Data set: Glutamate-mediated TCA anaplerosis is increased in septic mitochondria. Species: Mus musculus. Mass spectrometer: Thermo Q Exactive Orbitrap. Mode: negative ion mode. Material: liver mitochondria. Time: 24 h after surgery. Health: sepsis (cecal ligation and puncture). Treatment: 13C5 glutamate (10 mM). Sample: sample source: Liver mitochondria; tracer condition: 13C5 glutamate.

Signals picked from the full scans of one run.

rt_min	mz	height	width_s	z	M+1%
5.20	151.063	6.2e7	6	-	-
5.22	187.109	6.8e6	16	1	8
5.24	151.063	7.1e7	7	-	-
5.24	201.125	1.3e7	17	-	-
5.34	106.070	5.5e6	6	-	-
5.39	133.052	1.6e7	2	-	-
5.39	106.070	7.1e6	5	-	-
5.41	133.052	1.7e7	2	-	-
5.42	151.063	9.3e7	3	-	-
5.44	133.052	1.9e7	4	-	-
5.48	151.063	1.1e8	6	-	-
5.48	133.052	2.0e7	2	-	-
5.48	106.070	7.0e6	4	-	-
5.50	106.070	7.0e6	3	-	-
5.55	106.070	7.1e6	3	-	-
5.57	106.070	6.8e6	4	-	-
5.60	151.063	1.0e8	3	-	-
5.60	164.072	1.1e7	5	1	10
5.67	106.070	6.9e6	4	-	-
5.68	133.052	2.4e7	4	-	-
5.69	151.063	1.2e8	6	-	-
5.69	212.076	6.3e6	13	-	-
5.74	106.070	7.5e6	6	-	-
5.77	106.070	7.2e6	2	-	-
5.85	106.070	8.3e6	3	-	-
5.86	151.063	1.2e8	11	-	-
5.87	133.052	2.3e7	3	-	-
5.90	203.068	6.0e6	8	1	8
5.91	217.084	6.4e6	8	1	8
5.92	106.070	9.1e6	5	-	-
5.93	151.063	1.4e8	5	-	-
5.95	106.070	1.1e7	4	-	-
6.01	151.063	2.3e8	6	-	-
6.01	106.070	2.3e7	3	-	-
6.02	133.052	8.0e7	3	-	-
6.03	150.060	1.2e7	33	-	-
6.03	212.076	6.8e6	12	-	-
6.06	106.070	3.9e7	2	-	-
6.07	106.070	4.4e7	3	-	-
6.08	106.070	6.1e7	2	-	-
6.08	303.133	1.6e7	3	-	-
6.09	151.063	7.5e8	5	1	0
6.11	303.133	1.8e7	5	1	0
6.12	151.063	8.2e8	2	1	0
6.12	133.052	1.5e8	6	1	0
6.12	106.070	1.0e8	4	1	0
6.12	150.060	2.8e7	5	-	-
6.12	132.049	5.7e6	7	-	-
6.14	151.063	7.0e8	4	1	0
6.15	133.052	1.4e8	3	-	-
6.15	106.070	7.6e7	3	1	0
6.15	150.060	2.5e7	4	-	-
6.16	212.076	5.9e6	99	-	-
6.17	106.070	6.5e7	3	-	-
6.19	133.052	8.8e7	4	-	-
6.20	150.060	9.9e6	5	-	-
6.23	151.063	2.4e8	4	-	-
6.29	260.089	5.9e6	11	1	9
6.32	151.063	1.5e8	5	-	-
6.33	133.052	1.9e7	2	-	-
6.34	325.115	8.5e6	20	-	-
6.37	106.070	5.8e6	10	-	-
6.38	151.063	7.4e7	6	-	-
6.47	151.063	5.1e7	6	-	-
6.47	233.079	7.2e6	8	1	9
6.47	173.045	6.6e6	78	-	-
6.51	132.031	9.4e6	3	1	5
6.53	132.030	1.1e7	4	1	4
6.57	252.111	7.5e6	10	1	5
6.57	247.094	8.3e6	10	1	9
6.61	141.017	6.5e6	2	-	-
6.65	141.017	7.0e6	4	-	-
6.73	151.063	2.5e7	7	-	-
6.84	141.017	9.1e6	14	-	-
6.88	151.063	2.0e7	19	-	-
6.88	251.104	1.1e7	13	1	13
7.08	292.131	6.2e6	13	1	16
7.14	151.063	1.3e7	2	-	-
7.15	247.113	9.7e6	15	1	11
7.21	151.063	1.3e7	5	-	-
7.24	141.017	1.0e7	4	-	-
7.26	141.017	1.2e7	5	-	-
7.31	151.063	1.1e7	4	-	-
7.39	141.017	1.3e7	7	-	-
7.39	151.063	1.1e7	13	-	-
7.55	151.063	9.6e6	4	-	-
7.89	235.110	3.3e7	11	1	13
7.94	134.048	5.6e6	5	-	-
7.97	221.094	2.8e7	10	1	12
8.00	251.105	1.4e7	9	1	14
8.01	134.048	8.4e6	5	-	-
8.01	292.131	5.6e6	8	1	17
8.06	134.047	2.1e7	3	-	-
8.08	141.017	1.7e7	36	-	-
8.10	134.047	4.2e7	2	1	6
8.10	326.111	1.7e7	6	1	13
8.10	266.090	7.1e6	6	1	11
8.11	134.048	3.7e7	5	1	6
8.13	141.017	1.7e7	12	1	5
8.17	151.063	6.0e6	3	-	-
8.22	231.099	4.1e7	8	1	10
8.28	151.063	5.6e6	18	-	-
8.29	265.120	2.5e7	7	1	14
8.32	324.094	8.5e6	7	1	12
8.37	141.017	1.6e7	9	-	-
8.44	250.132	1.7e7	6	1	5
8.45	245.115	6.0e7	6	1	11
8.45	235.110	1.7e7	7	1	13
8.45	267.097	6.1e6	7	1	11
8.47	141.017	1.4e7	3	-	-
8.50	245.044	3.4e7	5	1	7
8.51	278.115	7.1e6	7	1	14
8.54	96.970	5.7e6	10	-	-
8.56	141.017	1.6e7	8	-	-
8.59	96.970	1.5e7	2	-	-
8.59	78.959	1.1e7	3	-	-
8.61	96.970	3.1e7	2	-	-
8.62	96.970	3.6e7	2	-	-
8.62	78.959	1.9e7	2	-	-
8.63	96.970	4.6e7	2	1	0
8.63	78.959	2.4e7	3	-	-
8.64	103.040	6.7e6	8	-	-
8.64	96.970	5.1e7	5	1	0
8.64	78.959	2.7e7	2	-	-
8.64	306.084	1.7e7	5	1	11
8.64	404.061	8.5e6	4	1	12
8.64	216.929	6.6e6	6	-	-
8.64	194.947	5.6e6	5	-	-
8.65	141.017	7.2e6	4	-	-
8.67	78.959	2.3e7	5	-	-
8.69	122.907	6.9e6	5	-	-
8.70	141.017	1.1e7	6	-	-
8.70	103.040	6.7e6	6	-	-
8.73	432.049	1.2e7	4	1	14
8.80	338.110	1.9e7	5	1	13
8.86	89.025	1.4e7	5	1	3
8.87	133.052	1.9e7	4	-	-
8.87	227.141	9.7e6	17	1	12
8.90	139.081	7.8e6	4	-	-
8.91	133.052	4.1e7	2	-	-
8.92	141.017	1.4e7	3	-	-
8.92	203.083	1.0e7	10	1	12
8.94	290.089	1.3e7	8	1	12
8.95	245.115	6.0e6	9	1	11
8.96	215.056	6.6e6	9	1	2
8.97	133.052	8.7e7	2	1	0
8.97	103.040	1.1e7	13	-	-
8.99	141.017	1.7e7	6	-	-
9.06	103.040	1.0e7	4	-	-
9.09	264.110	1.9e7	8	1	11
9.09	286.092	8.6e6	8	1	10
9.22	141.017	2.3e7	12	-	-
9.27	141.017	2.2e7	14	-	-
9.32	103.040	9.2e6	4	-	-
9.47	110.985	7.3e6	2	-	-
9.52	110.985	1.6e7	4	-	-
9.52	78.959	1.5e7	5	-	-
9.55	306.077	3.4e7	10	1	11
9.55	328.059	7.5e6	12	1	11
9.57	110.985	2.0e7	10	1	1
9.58	78.959	1.9e7	4	-	-
9.62	78.959	1.7e7	3	-	-
9.64	78.959	1.8e7	9	-	-
9.70	103.040	1.7e7	9	-	-
9.73	288.121	6.4e6	10	1	12
9.80	141.017	2.1e7	3	-	-
9.82	141.017	2.3e7	5	-	-
9.82	103.040	1.8e7	7	-	-
9.88	103.040	1.3e7	2	-	-
9.90	103.040	1.5e7	5	-	-
10.14	103.040	1.5e7	3	-	-
10.14	245.115	6.9e6	12	1	11
10.23	229.156	8.7e6	52	-	-
10.28	141.017	2.4e7	12	-	-
10.32	103.040	2.7e7	9	-	-
10.35	141.017	2.3e7	2	-	-
10.38	141.017	2.4e7	2	-	-
10.39	103.040	2.1e7	4	-	-
10.44	141.017	2.5e7	7	-	-
10.44	185.044	6.4e6	49	-	-
10.44	293.152	5.6e6	19	1	15
10.54	103.040	2.5e7	6	-	-
10.54	141.017	2.3e7	4	-	-
10.54	185.044	6.1e6	7	-	-
10.57	141.017	2.5e7	8	-	-
10.63	103.040	3.1e7	8	-	-
10.69	141.017	2.3e7	4	-	-
10.70	103.040	2.8e7	2	-	-
10.70	245.115	1.5e7	15	1	11
10.74	185.044	6.5e6	72	1	7
10.76	103.040	3.5e7	10	-	-
10.83	141.017	2.6e7	9	-	-
10.93	141.017	2.4e7	28	-	-
10.95	293.152	1.1e7	15	-	-
10.96	323.029	6.4e6	12	1	10
11.03	103.040	2.6e7	5	-	-
11.05	309.110	5.5e6	14	1	15
11.08	103.040	3.3e7	5	-	-
11.12	103.040	2.8e7	2	-	-
11.15	229.156	4.5e7	20	1	12
